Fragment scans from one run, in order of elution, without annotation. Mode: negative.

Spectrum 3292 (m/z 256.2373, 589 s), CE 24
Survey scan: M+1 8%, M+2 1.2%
255.191  8
255.233  999
256.237  227

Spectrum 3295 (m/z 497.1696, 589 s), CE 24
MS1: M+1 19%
95.983  355
147.114  343
150.162  328
199.958  352
207.967  354
215.803  365
345.215  393
497.166  999

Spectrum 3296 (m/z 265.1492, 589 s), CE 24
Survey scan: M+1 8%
58.964  133
61.987  230
88.012  165
95.964  159
112.984  188
225.956  201
235.061  187
265.150  999

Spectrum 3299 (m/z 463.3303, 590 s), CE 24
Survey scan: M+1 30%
59.013  999
61.987  435
92.074  188
129.057  102
144.133  108
450.026  130
454.666  113

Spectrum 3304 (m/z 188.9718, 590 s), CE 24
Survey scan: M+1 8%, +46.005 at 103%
59.012  168
61.987  181
121.028  235
143.867  131
160.976  999
177.940  91
188.971  224

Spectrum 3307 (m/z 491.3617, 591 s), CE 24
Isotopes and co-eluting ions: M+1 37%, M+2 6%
56.085  620
79.975  772
92.073  999
103.137  608
198.947  705
280.721  661
287.969  773
444.435  726

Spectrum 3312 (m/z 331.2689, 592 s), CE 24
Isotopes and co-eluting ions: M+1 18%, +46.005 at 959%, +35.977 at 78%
73.055  162
79.956  148
92.073  149
175.969  161
331.269  999

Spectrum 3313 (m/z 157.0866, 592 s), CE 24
57.974  50
59.012  71
89.023  39
92.077  33
98.938  86
100.932  291
113.096  55
113.925  271
115.920  999
116.928  55
157.086  171

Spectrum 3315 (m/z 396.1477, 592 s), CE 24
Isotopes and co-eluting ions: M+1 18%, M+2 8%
52.940  94
61.987  517
100.082  146
153.156  122
184.975  123
210.999  138
299.061  147
311.169  999

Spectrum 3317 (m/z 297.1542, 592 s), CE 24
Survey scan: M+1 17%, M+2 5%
61.987  29
67.001  19
72.913  21
92.071  18
189.131  20
297.154  999

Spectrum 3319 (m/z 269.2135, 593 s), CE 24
59.013  591
61.987  111
267.234  257
269.214  999

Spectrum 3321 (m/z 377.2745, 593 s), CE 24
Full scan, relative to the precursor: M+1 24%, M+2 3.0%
61.987  843
61.990  536
92.075  999
107.076  591
244.171  566
278.985  689

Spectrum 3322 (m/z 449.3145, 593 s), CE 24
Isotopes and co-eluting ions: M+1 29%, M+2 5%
59.975  720
61.987  892
158.012  999
212.265  832

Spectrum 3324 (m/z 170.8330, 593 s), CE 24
59.012  244
61.987  196
66.991  82
89.023  126
119.139  91
125.096  92
125.891  227
127.075  121
127.112  480
168.836  257
168.988  145
169.086  120
170.833  999

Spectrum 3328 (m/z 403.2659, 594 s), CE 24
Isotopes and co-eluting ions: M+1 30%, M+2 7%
50.043  71
61.987  112
87.101  76
92.077  99
295.024  88
314.846  90
403.265  999

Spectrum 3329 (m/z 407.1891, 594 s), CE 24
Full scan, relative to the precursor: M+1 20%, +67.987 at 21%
50.908  177
58.955  199
61.987  236
133.954  251
181.853  220
209.098  218
315.240  265
325.184  876
339.200  999

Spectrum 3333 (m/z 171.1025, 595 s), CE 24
57.033  71
61.987  211
89.023  160
125.891  217
127.076  91
127.112  224
159.998  95
160.890  95
160.905  83
168.836  136
171.102  999

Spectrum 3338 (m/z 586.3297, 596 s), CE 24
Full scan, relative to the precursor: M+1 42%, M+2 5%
61.987  999
92.074  135
255.234  191
428.009  77

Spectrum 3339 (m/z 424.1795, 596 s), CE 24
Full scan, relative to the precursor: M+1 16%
61.987  434
64.996  181
67.958  171
92.074  247
339.200  999
340.203  372

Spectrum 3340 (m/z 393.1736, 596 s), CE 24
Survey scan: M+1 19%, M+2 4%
59.013  999
61.987  92
311.170  53
325.186  132

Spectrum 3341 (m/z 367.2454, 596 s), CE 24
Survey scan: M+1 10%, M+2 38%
61.987  999
87.080  515
129.056  724
142.062  699
168.139  563
276.317  699
314.311  647
351.038  657

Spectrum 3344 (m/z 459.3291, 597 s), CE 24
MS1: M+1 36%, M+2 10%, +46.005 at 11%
52.897  95
61.987  96
92.072  139
241.235  128
349.216  125
459.327  999

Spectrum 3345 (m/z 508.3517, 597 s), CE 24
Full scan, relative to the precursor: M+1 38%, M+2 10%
51.993  80
59.012  458
61.987  999
77.958  98
92.074  120
127.082  111
204.847  135
304.827  115
410.148  129
434.823  130

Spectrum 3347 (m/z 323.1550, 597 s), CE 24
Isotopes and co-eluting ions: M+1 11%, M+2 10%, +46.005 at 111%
51.065  247
70.061  249
82.046  310
119.946  395
255.234  868
315.216  275
323.157  999

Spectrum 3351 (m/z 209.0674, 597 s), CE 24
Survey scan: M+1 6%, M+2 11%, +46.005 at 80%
61.987  610
76.969  450
91.128  206
92.075  250
108.996  250
119.962  642
191.056  354
207.012  780
209.067  999

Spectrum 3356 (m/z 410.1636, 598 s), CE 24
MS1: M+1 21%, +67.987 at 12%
61.987  123
75.954  103
92.077  110
181.210  98
227.901  112
325.185  999
326.188  180

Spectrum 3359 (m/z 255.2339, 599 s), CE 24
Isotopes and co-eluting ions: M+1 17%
253.218  9
255.234  999

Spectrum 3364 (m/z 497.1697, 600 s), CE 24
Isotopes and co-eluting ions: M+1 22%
60.023  219
61.987  406
94.038  260
162.213  370
381.943  395
497.170  999

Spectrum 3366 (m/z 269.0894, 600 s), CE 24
59.013  999
73.986  124
92.074  148
103.082  130
113.062  140
252.114  151
267.235  436

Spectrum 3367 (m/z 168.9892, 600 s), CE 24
61.987  848
63.014  109
66.038  129
83.024  999
85.081  126
95.050  137
107.015  120
121.078  130
125.096  215
132.867  172
134.865  138
168.989  330

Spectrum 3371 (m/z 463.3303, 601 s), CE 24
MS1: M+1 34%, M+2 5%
59.012  999
61.987  354
92.074  127
141.084  101
173.016  87
186.934  86
225.152  99
358.790  96
366.099  124
404.848  100

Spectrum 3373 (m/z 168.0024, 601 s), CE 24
61.987  634
83.024  999
103.849  80
125.096  167
132.867  136

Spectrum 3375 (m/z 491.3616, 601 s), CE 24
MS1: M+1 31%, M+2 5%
61.987  635
66.029  397
92.074  999
179.223  469
391.874  555

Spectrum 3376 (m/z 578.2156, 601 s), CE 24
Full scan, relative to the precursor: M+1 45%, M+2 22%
50.954  90
61.987  999
98.009  112
207.826  134
294.854  142
488.672  124

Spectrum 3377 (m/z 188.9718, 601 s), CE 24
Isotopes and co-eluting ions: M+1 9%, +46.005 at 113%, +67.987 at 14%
59.012  139
61.987  168
92.097  70
118.965  77
121.028  324
125.096  116
143.868  113
146.960  179
155.924  80
160.976  999
187.098  91
188.971  220

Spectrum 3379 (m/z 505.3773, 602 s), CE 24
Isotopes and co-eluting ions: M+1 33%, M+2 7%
59.012  999
90.001  45
98.990  47
445.356  74
446.357  68

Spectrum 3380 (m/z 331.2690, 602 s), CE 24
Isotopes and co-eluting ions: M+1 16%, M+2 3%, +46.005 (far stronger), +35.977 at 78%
61.987  154
71.069  149
92.076  163
171.918  154
194.216  152
331.267  999

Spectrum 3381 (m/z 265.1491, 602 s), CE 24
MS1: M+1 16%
53.952  129
61.987  251
172.170  160
210.938  179
265.148  999

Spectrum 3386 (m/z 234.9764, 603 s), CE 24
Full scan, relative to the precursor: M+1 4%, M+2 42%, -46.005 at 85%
59.013  999
66.076  31
92.074  38
191.984  62
207.952  48
233.156  51

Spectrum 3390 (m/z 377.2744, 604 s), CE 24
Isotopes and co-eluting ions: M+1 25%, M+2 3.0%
62.064  687
77.029  767
87.888  744
150.184  768
248.009  844
304.702  882
335.025  999
349.000  814

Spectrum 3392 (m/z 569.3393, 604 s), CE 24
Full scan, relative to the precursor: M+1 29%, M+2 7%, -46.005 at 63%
52.962  175
63.951  192
63.955  182
85.916  213
92.074  375
391.235  999

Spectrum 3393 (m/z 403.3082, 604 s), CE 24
52.939  296
61.987  999
67.950  387
86.067  384
92.073  542
175.069  329
223.222  319
283.796  416
357.261  373
403.310  496

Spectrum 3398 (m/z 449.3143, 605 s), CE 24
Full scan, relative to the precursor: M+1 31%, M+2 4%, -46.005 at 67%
55.040  844
56.895  767
61.987  997
414.028  999

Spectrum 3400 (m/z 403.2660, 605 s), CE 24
61.987  225
85.100  104
119.962  107
234.221  106
309.792  160
403.264  999

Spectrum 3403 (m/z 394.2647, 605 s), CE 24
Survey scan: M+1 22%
58.062  65
59.013  999
61.987  414
75.074  63
82.876  76
146.965  76
160.050  66
160.178  74
194.948  67
212.901  77
293.689  77
311.169  265
325.185  347

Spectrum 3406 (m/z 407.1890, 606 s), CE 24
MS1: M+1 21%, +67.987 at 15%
61.987  211
82.976  156
249.963  178
251.871  185
325.186  999
339.202  904

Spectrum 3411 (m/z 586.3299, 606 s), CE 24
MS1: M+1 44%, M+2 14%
61.987  999
92.074  157
125.927  71
128.017  70
255.235  98
300.962  70

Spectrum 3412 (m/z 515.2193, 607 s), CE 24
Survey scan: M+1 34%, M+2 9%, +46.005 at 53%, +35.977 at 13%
61.987  274
92.076  688
180.111  285
209.262  280
292.201  281
326.946  312
383.123  999
384.120  359
467.944  296

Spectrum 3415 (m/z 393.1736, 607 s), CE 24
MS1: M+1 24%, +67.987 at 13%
59.013  999
60.016  45
61.987  115
311.170  97
325.185  89

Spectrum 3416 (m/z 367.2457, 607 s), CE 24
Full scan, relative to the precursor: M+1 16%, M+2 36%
51.601  345
53.142  342
53.150  289
54.507  288
58.343  357
61.321  425
61.987  999
70.145  387
116.851  426
118.341  429
140.741  421
152.470  439
167.310  435
241.656  484
311.256  434

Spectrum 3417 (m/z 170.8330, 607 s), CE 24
61.987  190
83.024  95
89.023  161
91.060  99
125.096  116
125.892  208
127.112  280
134.864  115
153.092  108
168.836  185
168.989  106
170.833  999

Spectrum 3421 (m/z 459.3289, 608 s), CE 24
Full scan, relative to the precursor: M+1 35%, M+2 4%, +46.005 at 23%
59.892  60
92.072  85
94.885  77
145.983  79
353.986  74
459.328  999

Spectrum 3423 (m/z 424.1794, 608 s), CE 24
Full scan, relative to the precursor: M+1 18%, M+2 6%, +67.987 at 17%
61.987  451
92.074  141
100.014  141
234.964  180
339.201  999
340.205  247

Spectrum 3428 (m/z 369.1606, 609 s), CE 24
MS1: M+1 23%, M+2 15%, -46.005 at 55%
61.987  579
80.899  325
83.049  616
99.078  329
246.719  338
272.744  382
278.805  375
311.170  999

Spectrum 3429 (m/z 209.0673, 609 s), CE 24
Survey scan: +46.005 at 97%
59.012  294
61.987  619
76.969  396
107.925  304
117.946  275
119.961  479
163.952  348
186.102  311
207.011  333
209.067  999

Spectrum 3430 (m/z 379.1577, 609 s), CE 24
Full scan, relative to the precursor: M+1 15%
199.029  95
229.216  107
242.863  114
270.099  99
297.153  175
311.170  999
312.174  210

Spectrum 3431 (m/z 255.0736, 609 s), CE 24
253.218  999

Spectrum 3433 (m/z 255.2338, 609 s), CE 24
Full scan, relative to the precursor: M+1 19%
253.218  15
255.233  999

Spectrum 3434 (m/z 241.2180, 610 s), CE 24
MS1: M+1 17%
59.013  55
61.987  142
84.114  34
92.075  54
170.945  35
174.998  39
217.256  31
225.150  51
241.218  999

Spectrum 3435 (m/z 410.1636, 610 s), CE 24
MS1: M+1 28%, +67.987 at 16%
61.987  320
208.949  125
230.819  137
325.185  999
326.189  373
391.234  145
394.226  146

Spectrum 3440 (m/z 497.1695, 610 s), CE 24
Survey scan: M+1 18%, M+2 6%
61.987  370
65.963  182
140.899  234
146.966  305
216.037  235
451.757  215
497.169  999

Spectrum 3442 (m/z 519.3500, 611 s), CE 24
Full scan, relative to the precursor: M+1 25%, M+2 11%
56.028  211
61.987  220
73.943  211
129.826  220
170.168  233
195.056  244
220.262  239
459.329  999
489.522  262

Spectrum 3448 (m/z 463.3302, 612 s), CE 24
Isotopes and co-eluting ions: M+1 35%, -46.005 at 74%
59.013  999
61.987  450
116.928  144
162.805  105
177.829  101
267.838  117
361.429  106
461.333  181

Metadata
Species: Homo sapiens
Mass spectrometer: Thermo Q Exactive Orbitrap
Study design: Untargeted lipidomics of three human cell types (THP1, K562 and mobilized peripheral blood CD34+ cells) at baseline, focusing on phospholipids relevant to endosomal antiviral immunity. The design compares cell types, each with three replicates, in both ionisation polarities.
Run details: strain: K562; genotype: IFITM3 overexpression; material: cultured cells; group: K562 Oe-IFITM3; chromatography: Reversed phase; ACQUITY UPLC HSS T3 (150 x 2.1mm,1.8um)
Dataset: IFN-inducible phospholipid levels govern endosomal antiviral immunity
